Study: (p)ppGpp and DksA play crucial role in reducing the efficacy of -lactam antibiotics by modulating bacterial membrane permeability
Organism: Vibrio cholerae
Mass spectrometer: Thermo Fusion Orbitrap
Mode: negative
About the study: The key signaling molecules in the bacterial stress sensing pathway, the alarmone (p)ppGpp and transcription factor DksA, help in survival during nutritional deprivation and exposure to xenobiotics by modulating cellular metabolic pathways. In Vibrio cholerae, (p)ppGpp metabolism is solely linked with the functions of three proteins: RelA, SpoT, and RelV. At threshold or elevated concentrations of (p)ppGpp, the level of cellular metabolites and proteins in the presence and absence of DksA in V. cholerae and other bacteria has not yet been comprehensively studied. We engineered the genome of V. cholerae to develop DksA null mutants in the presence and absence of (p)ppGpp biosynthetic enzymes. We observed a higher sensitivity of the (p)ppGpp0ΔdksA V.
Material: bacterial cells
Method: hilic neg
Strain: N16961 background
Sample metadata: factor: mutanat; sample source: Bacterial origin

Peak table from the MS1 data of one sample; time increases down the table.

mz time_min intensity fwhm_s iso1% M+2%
342.9999 1.50 4.9e3 28 - -
162.8801 1.50 4.8e3 11 - -
120.9287 1.50 4.6e3 9 - -
231.9785 1.50 4.6e3 11 - -
147.0662 1.53 3.3e4 16 - -
134.9432 1.53 2.3e4 25 - -
102.9567 1.53 2.0e4 16 - -
179.0381 1.53 1.7e4 28 - -
137.9178 1.53 1.2e4 16 - -
292.8378 1.53 1.1e4 14 - -
314.7311 1.53 1.1e4 14 - -
227.0049 1.53 7.7e3 27 - -
240.9524 1.53 7.7e3 21 - -
340.1263 1.53 7.6e3 11 - -
388.6639 1.53 7.6e3 11 - -
302.8668 1.53 7.5e3 12 - -
240.7983 1.53 7.0e3 11 - -
366.7704 1.53 6.8e3 11 - -
339.0881 1.53 6.7e3 11 - -
398.8464 1.53 6.1e3 11 - -
376.0452 1.53 4.4e3 7 - -
118.9181 1.56 3.3e4 23 - -
120.9276 1.56 2.4e4 18 - -
116.9723 1.56 2.4e4 20 - -
317.0992 1.56 1.4e4 12 - -
337.0043 1.56 1.3e4 9 - -
339.0022 1.56 1.3e4 9 - -
290.8405 1.56 1.3e4 20 - -
300.8693 1.56 1.1e4 12 - -
181.8683 1.56 8.8e3 14 - -
140.9860 1.56 8.3e3 32 - -
88.0402 1.56 7.0e3 21 - -
303.0837 1.56 7.0e3 7 - -
133.0505 1.56 6.8e3 12 - -
374.8018 1.56 6.8e3 11 - -
278.8222 1.56 6.0e3 11 - -
117.9285 1.59 2.2e4 23 - -
268.7933 1.59 1.4e4 11 - -
114.9339 1.59 1.1e4 20 - -
213.8798 1.59 1.1e4 16 - -
266.7961 1.59 8.5e3 12 - -
204.7915 1.59 8.1e3 14 - -
114.0195 1.59 7.4e3 20 - -
346.9283 1.59 6.9e3 39 - -
169.8771 1.59 6.7e3 30 - -
406.9495 1.59 6.4e3 28 - -
177.9031 1.59 6.3e3 14 - -
356.7416 1.59 5.3e3 12 - -
199.8050 1.62 5.3e4 9 - -
259.8163 1.62 4.3e4 7 - -
155.8655 1.62 3.9e4 9 - -
119.9468 1.62 2.8e4 18 - -
704.3575 1.62 2.4e4 9 - -
614.4507 1.62 1.7e4 7 - -
538.5208 1.62 1.7e4 9 - -
219.8455 1.62 1.5e4 7 - -
98.9667 1.62 1.5e4 21 - -
688.3840 1.62 1.4e4 9 - -
690.3806 1.62 1.4e4 7 - -
376.6469 1.62 1.3e4 16 - -
121.9439 1.62 1.2e4 16 - -
692.3776 1.62 1.2e4 7 - -
616.4480 1.62 1.2e4 12 - -
378.6443 1.62 1.1e4 14 - -
201.8021 1.62 1.1e4 18 - -
302.7144 1.62 1.1e4 16 - -
321.0094 1.62 9.7e3 7 - -
304.7117 1.62 9.4e3 16 - -
452.5768 1.62 9.0e3 12 - -
359.7161 1.62 8.0e3 14 - -
526.5095 1.62 8.0e3 14 - -
323.0073 1.62 8.0e3 7 - -
988.1085 1.62 7.9e3 11 - -
160.9113 1.62 7.8e3 30 - -
702.3599 1.62 7.6e3 12 - -
226.7841 1.62 7.6e3 12 - -
470.5798 1.62 7.4e3 7 - -
674.4071 1.62 7.2e3 12 - -
320.0739 1.62 7.1e3 9 - -
380.6417 1.62 6.9e3 12 - -
528.5066 1.62 6.9e3 12 - -
96.0089 1.62 6.6e3 35 - -
986.1112 1.62 6.6e3 14 - -
762.3170 1.62 6.5e3 9 - -
686.3873 1.62 6.5e3 11 - -
372.9884 1.62 6.0e3 20 - -
374.6494 1.62 5.9e3 9 - -
408.9467 1.62 5.4e3 12 - -
154.8494 1.65 5.2e4 21 - -
480.5623 1.65 5.2e4 7 - -
152.8513 1.65 5.0e4 21 - -
336.6915 1.65 4.8e4 11 - -
318.7202 1.65 4.5e4 9 - -
484.5568 1.65 4.2e4 9 - -
136.8774 1.65 3.8e4 11 - -
556.4919 1.65 3.6e4 11 - -
410.6242 1.65 3.3e4 7 - -
558.4895 1.65 3.3e4 9 - -
132.9000 1.65 3.3e4 5 - -
314.7259 1.65 3.2e4 12 - -
166.8347 1.65 3.1e4 9 - -
138.8755 1.65 2.8e4 11 - -
242.7904 1.65 2.8e4 11 - -
554.4947 1.65 2.7e4 9 - -
404.6324 1.65 2.5e4 9 - -
464.5879 1.65 2.5e4 9 - -
466.5853 1.65 2.5e4 9 - -
392.6528 1.65 2.4e4 9 - -
262.7588 1.65 2.4e4 9 - -
390.6554 1.65 2.2e4 9 - -
630.4249 1.65 2.2e4 9 - -
540.5180 1.65 2.2e4 9 - -
240.7933 1.65 2.1e4 16 - -
706.3548 1.65 2.1e4 11 - -
468.5826 1.65 2.1e4 9 - -
478.5650 1.65 2.0e4 9 - -
560.4868 1.65 2.0e4 9 - -
156.8462 1.65 1.9e4 20 - -
244.7874 1.65 1.9e4 11 - -
166.8604 1.65 1.8e4 9 - -
155.9110 1.65 1.8e4 9 - -
241.0831 1.65 1.8e4 12 - -
632.4218 1.65 1.7e4 7 - -
486.5542 1.65 1.7e4 11 - -
542.5152 1.65 1.7e4 9 - -
320.7175 1.65 1.6e4 9 - -
192.0336 1.65 1.5e4 11 - -
394.6500 1.65 1.5e4 7 - -
136.8928 1.65 1.5e4 18 - -
412.6217 1.65 1.5e4 7 - -
338.6889 1.65 1.4e4 9 - -
628.4276 1.65 1.3e4 11 - -
161.8422 1.65 1.3e4 12 - -
708.3518 1.65 1.2e4 11 - -
388.6583 1.65 1.2e4 14 - -
634.4194 1.65 1.2e4 9 - -
140.8724 1.65 1.2e4 7 - -
135.9709 1.65 1.2e4 34 - -
109.0406 1.65 1.1e4 35 - -
300.7490 1.65 1.0e4 11 - -
128.9990 1.65 1.0e4 11 - -
335.0766 1.65 9.2e3 9 - -
612.4537 1.65 9.1e3 14 - -
228.7817 1.65 8.8e3 16 - -
301.1043 1.65 8.7e3 12 - -
780.2872 1.65 8.0e3 12 - -
176.0386 1.65 7.7e3 25 - -
552.4979 1.65 7.5e3 14 - -
302.7461 1.65 7.0e3 12 - -
108.0215 1.65 6.9e3 37 - -
380.8894 1.65 6.3e3 28 - -
382.8863 1.65 6.0e3 39 - -
764.3140 1.65 4.6e3 11 - -
194.9059 1.68 5.7e4 7 - -
330.0977 1.68 4.4e4 21 17 31
115.9205 1.68 4.2e4 7 - -
208.9346 1.68 3.9e4 11 - -
222.9681 1.68 3.6e4 11 - -
186.8285 1.68 3.3e4 12 - -
128.8920 1.68 3.2e4 16 - -
297.1532 1.68 2.6e4 43 - -
137.8917 1.68 2.6e4 14 - -
166.8358 1.68 2.5e4 9 - -
166.9837 1.68 2.3e4 30 - -
164.8377 1.68 2.1e4 14 - -
96.9219 1.68 1.9e4 21 - -
100.9335 1.68 1.9e4 7 - -
168.8575 1.68 1.7e4 11 - -
285.1263 1.68 1.4e4 12 - -
158.8466 1.68 1.3e4 35 - -
170.9968 1.68 1.3e4 37 - -
179.0349 1.68 1.3e4 12 - -
202.9604 1.68 1.2e4 23 - -
168.8319 1.68 1.2e4 12 - -
221.9706 1.68 1.1e4 12 - -
210.9316 1.68 1.1e4 16 - -
159.8450 1.68 1.1e4 12 - -
174.0229 1.68 1.0e4 35 - -
130.9572 1.68 1.0e4 94 - -
163.8393 1.68 9.4e3 7 - -
144.9233 1.68 9.4e3 9 - -
231.0100 1.68 8.5e3 16 - -
390.2946 1.68 5.5e3 11 - -
257.1145 1.68 5.2e3 9 - -
144.8695 1.71 3.5e4 21 - -
146.8666 1.71 3.2e4 27 - -
130.8890 1.71 2.7e4 21 - -
237.8349 1.71 1.2e4 7 - -
132.8862 1.71 1.1e4 9 - -
148.8637 1.71 1.0e4 23 - -
114.8940 1.71 9.5e3 37 - -
167.0349 1.71 8.8e3 11 - -
134.8647 1.71 8.3e3 37 - -
138.8899 1.71 6.5e3 9 - -
116.0037 1.71 6.5e3 9 - -
136.9967 1.71 5.0e3 37 - -
451.1710 1.73 1.1e4 25 - -
159.9391 1.73 6.0e3 7 - -
110.8998 1.76 5.6e4 110 - -
112.8969 1.76 4.6e4 110 - -
158.9390 1.76 4.4e4 28 - -
176.8433 1.76 1.1e4 37 - -
112.0168 1.79 8.0e3 9 - -
216.9055 1.82 2.0e4 67 - -
214.9085 1.82 1.4e4 99 - -
986.3254 1.82 1.3e4 20 - -
146.9966 1.82 1.3e4 12 - -
950.2441 1.82 1.2e4 27 - -
666.3086 1.82 1.1e4 9 - -
985.6602 1.82 9.8e3 32 - -
172.0073 1.82 7.9e3 20 - -
483.9191 1.82 7.4e3 14 - -
182.0225 1.82 6.8e3 9 - -
166.0509 1.85 3.8e4 16 - -
842.3205 1.85 1.2e4 11 - -
844.2375 1.85 1.2e4 21 - -
700.3124 1.85 1.1e4 41 - -
524.3008 1.85 7.9e3 11 - -
178.8404 1.85 6.1e3 18 - -
844.3173 1.88 2.2e4 41 - -
843.6516 1.88 1.8e4 96 - -
299.0735 1.88 7.8e3 21 - -
682.6452 1.88 7.2e3 11 - -
161.9051 1.91 1.5e4 101 - -
774.3127 1.91 7.0e3 16 - -
263.0442 1.94 2.4e4 20 - -
842.9854 1.94 2.0e4 50 - -
844.9834 1.94 1.8e4 57 - -
700.9783 1.94 1.6e4 94 - -
258.0469 1.94 1.1e4 16 - -
168.0665 1.94 9.3e3 12 - -
791.3141 1.94 8.9e3 20 - -
229.0289 1.97 1.2e4 51 - -
835.7594 1.97 1.0e4 28 - -
948.7459 1.97 9.6e3 32 - -
988.9861 1.97 9.2e3 20 - -
339.9477 2.00 8.7e3 18 - -
847.6461 2.00 6.9e3 20 - -
300.0671 2.03 2.6e4 27 - -
845.6489 2.03 1.9e4 50 - -
163.9021 2.03 1.4e4 83 - -
504.6358 2.03 1.1e4 18 - -
621.9994 2.03 1.1e4 53 - -
218.9026 2.03 9.8e3 37 - -
693.0032 2.03 9.5e3 14 - -
841.7406 2.06 1.4e4 41 92 -
947.7491 2.06 1.1e4 23 - -
905.2590 2.06 9.8e3 9 - -
585.9979 2.06 8.7e3 14 - -
949.2457 2.09 1.5e4 59 - -
843.7382 2.09 1.4e4 57 - -
747.6705 2.09 1.2e4 25 - -
951.2432 2.09 1.1e4 21 - -
804.6684 2.09 9.6e3 16 - -
946.7572 2.09 9.2e3 14 - -
596.4959 2.09 9.1e3 11 - -
839.2546 2.12 1.9e4 87 - -
944.7622 2.12 1.8e4 82 111 -
549.9973 2.12 1.3e4 16 - -
942.7647 2.12 1.3e4 16 - -
665.6427 2.12 8.9e3 35 - -
391.6530 2.12 7.7e3 14 - -
659.9978 2.15 3.4e4 85 - -
293.0548 2.15 1.9e4 18 - -
846.3144 2.15 1.3e4 46 - -
946.6765 2.15 1.1e4 36 - -
733.3315 2.15 1.1e4 25 - -
917.0126 2.15 9.5e3 25 - -
505.3017 2.15 9.3e3 48 - -
764.0074 2.18 2.1e4 66 - -
461.6583 2.18 1.7e4 76 - -
800.0083 2.18 1.7e4 78 - -
842.7391 2.18 1.3e4 51 - -
597.4949 2.18 9.4e3 36 - -
842.3189 2.18 8.9e3 18 - -
748.3366 2.21 1.6e4 85 - -
948.2485 2.21 1.3e4 30 - -
943.2645 2.21 1.1e4 30 - -
703.6409 2.21 1.1e4 46 - -
846.9799 2.21 1.1e4 32 - -
463.6553 2.24 2.1e4 82 - -
878.2581 2.24 1.7e4 83 - -
111.0086 2.24 1.3e4 67 - -
929.0080 2.24 1.3e4 83 - -
589.9920 2.24 1.2e4 53 - -
893.0071 2.24 1.2e4 21 - -
450.1773 2.24 1.2e4 37 - -
392.3185 2.24 1.1e4 37 - -
950.7431 2.24 1.0e4 43 - -
502.3193 2.24 8.9e3 21 - -
338.9490 2.24 8.0e3 18 - -
479.9917 2.27 2.6e4 82 - -
835.6775 2.27 1.5e4 20 - -
519.9868 2.27 1.4e4 80 - -
821.6704 2.27 1.2e4 80 - -
750.3333 2.27 1.1e4 28 - -
644.3265 2.27 9.9e3 27 - -
659.3318 2.30 4.3e4 83 - -
267.0737 2.30 3.1e4 21 - -
802.6712 2.30 2.5e4 80 - -
890.5109 2.30 2.1e4 69 - -
728.6711 2.30 2.1e4 34 - -
787.0003 2.30 1.9e4 75 - -
843.2387 2.30 1.7e4 55 - -
918.5099 2.30 1.5e4 69 - -
804.6682 2.30 1.2e4 16 - -
569.9943 2.30 1.2e4 62 - -
929.6742 2.30 1.1e4 50 - -
949.7448 2.30 1.0e4 44 - -
945.0116 2.33 5.4e4 82 - -
678.3309 2.33 3.2e4 84 - -
731.3342 2.33 2.4e4 85 - -
803.3369 2.33 2.4e4 62 - -
675.0026 2.33 2.4e4 34 - -
947.5080 2.33 2.3e4 71 47 -
819.6731 2.33 2.0e4 71 - -
945.7610 2.33 1.8e4 78 61 -
981.0134 2.33 1.5e4 85 - -
701.6439 2.33 1.5e4 96 - -
549.9966 2.33 1.3e4 59 - -
986.9907 2.33 1.2e4 50 - -
988.3225 2.33 1.1e4 36 - -
674.3376 2.33 1.1e4 9 - -
904.2601 2.33 8.4e3 11 - -
729.0046 2.33 8.3e3 7 - -
658.6662 2.36 4.0e4 83 - -
658.0007 2.36 3.6e4 80 - -
873.3422 2.36 3.4e4 82 - -
641.6642 2.36 3.2e4 80 - -
874.6734 2.36 3.2e4 28 - -
480.6574 2.36 3.1e4 85 - -
872.0106 2.36 3.0e4 71 - -
983.3430 2.36 2.5e4 78 - -
837.7569 2.36 2.4e4 76 - -
464.3209 2.36 2.4e4 85 - -
513.9958 2.36 2.3e4 78 - -
875.3388 2.36 2.2e4 73 - -
702.3094 2.36 2.0e4 41 - -
932.7593 2.36 1.6e4 68 91 -
945.3442 2.36 1.5e4 85 - -
623.3307 2.36 1.5e4 82 - -
980.3475 2.36 1.5e4 78 - -
841.2422 2.36 1.4e4 39 - -
786.0023 2.36 1.3e4 80 - -
763.3415 2.36 1.2e4 37 - -
888.5135 2.36 1.1e4 18 96 -
982.3439 2.36 1.1e4 32 - -
747.0045 2.36 1.1e4 12 - -
680.3283 2.36 1.1e4 34 - -
941.0176 2.36 1.1e4 18 - -
662.6602 2.36 1.0e4 21 - -
443.3243 2.36 8.0e3 7 - -
835.3440 2.39 5.8e4 82 - -
946.0101 2.39 5.6e4 80 51 -
676.9996 2.39 3.7e4 82 - -
767.3355 2.39 3.0e4 83 - -
675.6683 2.39 2.9e4 78 - -
768.6670 2.39 2.5e4 82 - -
871.3449 2.39 2.3e4 76 - -
876.2606 2.39 1.7e4 32 - -
890.0113 2.39 1.6e4 83 - -
840.3373 2.39 1.4e4 43 - -
543.4929 2.39 1.2e4 28 - -
171.0429 2.39 1.1e4 12 - -
787.6663 2.39 1.1e4 21 - -
851.7544 2.39 1.0e4 11 - -
864.5078 2.39 8.1e3 14 - -
517.9898 2.42 4.2e4 80 - -
676.3340 2.42 3.6e4 32 - -
979.6818 2.42 1.7e4 36 - -
818.3418 2.42 1.6e4 80 - -
749.0019 2.42 1.3e4 87 - -
483.3200 2.42 1.2e4 83 - -
595.4975 2.42 1.1e4 21 - -
984.6742 2.42 1.0e4 18 - -
841.5018 2.44 1.0e4 27 - -
622.6647 2.44 9.3e3 16 - -
128.0100 2.47 1.1e4 12 - -
276.4797 2.50 2.5e4 71 - -
819.0075 2.50 1.7e4 71 - -
835.5104 2.53 4.4e4 78 - -
516.6585 2.53 3.2e4 76 - -
339.2001 2.53 2.3e4 11 - -
943.3473 2.53 1.9e4 28 - -
925.0142 2.53 1.7e4 83 - -
173.0049 2.56 3.2e4 21 - -
782.3406 2.56 2.9e4 80 - -
841.3350 2.56 2.3e4 68 - -
443.9904 2.56 2.2e4 87 - -
944.2631 2.56 1.8e4 83 - -
984.0086 2.56 1.7e4 84 - -
892.5076 2.56 1.6e4 80 81 -
643.6610 2.56 1.5e4 85 - -
339.9476 2.56 1.0e4 39 - -
185.1183 2.56 7.5e3 14 - -
362.0689 2.59 4.4e4 32 - -
137.0355 2.59 1.5e4 39 - -
274.4827 2.59 1.2e4 71 - -
699.3270 2.59 1.1e4 28 - -
92.0252 2.59 1.1e4 14 - -
